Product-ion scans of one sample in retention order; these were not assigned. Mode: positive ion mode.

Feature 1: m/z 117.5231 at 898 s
|M/Z|Rel. Int.|
|-----|-----|
|74.9359|999|
|76.9343|833|
|92.9462|516|
|97.9331|400|
|97.9669|183|
|105.9301|400|
|106.9949|400|
|107.9530|316|
|108.9626|949|
|113.0371|533|
|113.9631|616|
|115.9642|633|

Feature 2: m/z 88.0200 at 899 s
|M/Z|Rel. Int.|
|-----|-----|
|76.9343|168|
|78.0001|652|
|79.0181|336|
|86.0069|999|
|86.0573|218|

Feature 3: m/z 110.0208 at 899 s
|M/Z|Rel. Int.|
|-----|-----|
|77.9982|113|
|86.0078|61|
|87.0044|999|
|88.0051|42|
|96.0101|540|
|97.0098|53|
|99.0132|61|
|99.9505|55|

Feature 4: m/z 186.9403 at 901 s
|M/Z|Rel. Int.|
|-----|-----|
|84.9610|292|
|90.9469|188|
|116.9707|501|
|117.9812|380|
|118.9429|358|
|118.9647|222|
|123.9438|331|
|135.9455|279|
|136.9551|615|
|139.9874|192|
|145.9299|284|
|153.9570|572|
|163.9415|615|
|181.9493|999|

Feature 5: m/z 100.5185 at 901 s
|M/Z|Rel. Int.|
|-----|-----|
|77.9999|49|
|87.0048|999|
|88.0064|93|
|90.9492|103|
|96.0094|380|
|97.0082|116|
|98.0088|130|

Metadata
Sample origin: Mus musculus
Acquired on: maXis
Preparation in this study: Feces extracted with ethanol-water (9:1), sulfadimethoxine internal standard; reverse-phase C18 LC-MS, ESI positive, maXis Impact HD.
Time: 6 months
Method: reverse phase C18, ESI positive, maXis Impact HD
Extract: ethanol-water (9:1)
Genotype: Cd8a knockout
Treatment: high-fat diet
Antibiotics: none
Strain: B6
Material: feces
Health: FVB NASH driven HCC, CD8ko
Title: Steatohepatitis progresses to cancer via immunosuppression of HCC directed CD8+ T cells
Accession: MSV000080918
